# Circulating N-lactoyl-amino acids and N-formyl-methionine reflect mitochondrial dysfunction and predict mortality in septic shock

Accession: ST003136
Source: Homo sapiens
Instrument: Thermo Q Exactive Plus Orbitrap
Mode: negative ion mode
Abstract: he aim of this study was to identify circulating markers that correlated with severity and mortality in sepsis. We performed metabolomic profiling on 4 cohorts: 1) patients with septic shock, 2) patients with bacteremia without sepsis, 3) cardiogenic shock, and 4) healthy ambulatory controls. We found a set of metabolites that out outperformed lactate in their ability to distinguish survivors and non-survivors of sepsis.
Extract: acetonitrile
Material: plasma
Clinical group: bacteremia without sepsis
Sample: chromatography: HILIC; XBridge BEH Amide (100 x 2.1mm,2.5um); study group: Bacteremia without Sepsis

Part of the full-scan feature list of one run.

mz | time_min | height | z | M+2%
198.918 | 8.43 | 3.6e4 | - | -
72.993 | 8.45 | 9.6e4 | - | -
433.026 | 8.49 | 3.6e4 | - | -
200.955 | 8.56 | 6.4e4 | - | -
173.130 | 8.56 | 6.3e4 | - | -
286.974 | 8.58 | 5.6e4 | - | -
78.959 | 8.62 | 5.1e5 | - | -
191.108 | 8.73 | 3.9e4 | - | -
485.936 | 8.83 | 7.8e4 | - | -
465.991 | 8.85 | 6.2e4 | - | -
276.950 | 8.85 | 4.3e4 | - | -
190.931 | 8.88 | 3.3e4 | - | -
191.108 | 8.90 | 4.0e4 | - | -
103.920 | 8.94 | 3.2e4 | - | -
504.012 | 8.94 | 3.0e4 | - | -
425.998 | 8.96 | 2.3e5 | - | -
590.005 | 8.96 | 4.2e4 | - | -
343.967 | 8.96 | 4.1e4 | - | -
508.001 | 8.98 | 8.7e4 | - | -
710.979 | 8.98 | 5.5e4 | - | -
567.939 | 8.98 | 4.5e4 | - | -
523.975 | 8.98 | 3.0e4 | - | -
463.954 | 9.00 | 1.7e5 | - | -
344.017 | 9.00 | 1.2e5 | - | -
344.013 | 9.00 | 6.9e4 | - | -
86.001 | 9.00 | 3.2e4 | - | -
346.000 | 9.02 | 3.3e5 | - | -
190.036 | 9.02 | 3.2e5 | - | -
461.965 | 9.02 | 1.0e5 | 1 | -
583.913 | 9.02 | 5.0e4 | - | -
427.001 | 9.02 | 4.1e4 | - | -
293.998 | 9.02 | 3.8e4 | - | -
191.011 | 9.07 | 1.1e5 | - | -
688.997 | 9.07 | 5.3e4 | - | -
543.968 | 9.07 | 4.6e4 | - | -
88.988 | 9.09 | 2.6e5 | - | -
294.994 | 9.09 | 1.5e5 | - | -
300.005 | 9.09 | 6.2e4 | - | -
191.039 | 9.09 | 2.9e4 | - | -
479.928 | 9.13 | 2.9e4 | - | -
464.958 | 9.13 | 2.8e4 | - | -
372.970 | 9.17 | 3.3e4 | - | -
190.931 | 9.21 | 3.2e4 | - | -
200.986 | 9.28 | 1.9e5 | - | -
116.983 | 9.30 | 2.8e4 | - | -
242.985 | 9.34 | 3.3e4 | - | -
561.931 | 9.39 | 3.5e4 | - | -
91.030 | 9.41 | 2.2e5 | - | -
314.905 | 9.45 | 3.9e4 | - | -
191.108 | 9.71 | 3.0e4 | - | -
92.035 | 9.84 | 7.8e5 | - | -
160.991 | 9.84 | 2.9e4 | - | -
91.030 | 9.86 | 2.0e5 | - | -
360.935 | 9.95 | 4.3e4 | - | -
77.016 | 9.95 | 4.1e4 | - | -
298.932 | 9.99 | 1.2e5 | - | -
278.932 | 10.19 | 5.7e4 | - | -
380.935 | 10.19 | 5.4e4 | - | -
260.976 | 10.23 | 2.3e5 | - | -
344.959 | 10.45 | 3.8e4 | - | -
340.924 | 10.51 | 3.5e4 | - | -
172.951 | 10.51 | 2.8e4 | - | -
387.027 | 10.64 | 3.3e4 | - | -
345.015 | 10.77 | 4.8e4 | - | -
247.990 | 10.82 | 5.3e4 | - | -
364.961 | 10.97 | 8.7e4 | - | -
122.025 | 10.97 | 5.2e4 | - | -
223.020 | 11.04 | 1.8e5 | - | -
256.950 | 11.04 | 5.8e4 | - | -
178.973 | 11.06 | 5.6e5 | - | -
78.959 | 11.10 | 4.3e5 | - | -
282.958 | 11.12 | 1.9e5 | - | -
216.928 | 11.15 | 1.2e5 | - | -
176.936 | 11.15 | 4.2e4 | - | -
192.911 | 11.17 | 9.3e4 | - | -
172.951 | 11.19 | 3.0e4 | - | -
91.030 | 11.21 | 1.7e5 | - | -
196.903 | 11.21 | 7.4e4 | - | -
273.883 | 11.21 | 5.8e4 | - | -
141.013 | 11.21 | 3.2e4 | - | -
195.906 | 11.23 | 2.7e5 | 1 | -
122.025 | 11.23 | 6.3e4 | - | -
117.929 | 11.26 | 1.5e5 | - | -
191.013 | 11.26 | 3.6e4 | - | -
446.964 | 11.26 | 2.9e4 | - | -
194.946 | 11.43 | 9.8e4 | - | -
350.861 | 11.45 | 4.6e4 | - | -
272.883 | 11.47 | 2.6e5 | - | -
122.025 | 11.47 | 5.6e4 | - | -
276.895 | 11.47 | 3.6e4 | - | -
172.951 | 11.47 | 3.0e4 | - | -
174.947 | 11.50 | 4.2e5 | - | -
114.934 | 11.50 | 7.2e4 | - | -
198.984 | 11.50 | 3.4e4 | - | -
246.950 | 11.52 | 5.6e4 | - | -
336.888 | 11.60 | 3.1e4 | - | -
312.891 | 11.63 | 3.5e4 | - | -
254.913 | 11.65 | 3.2e4 | - | -
119.035 | 11.67 | 6.0e5 | - | -
191.013 | 11.67 | 4.1e4 | - | -
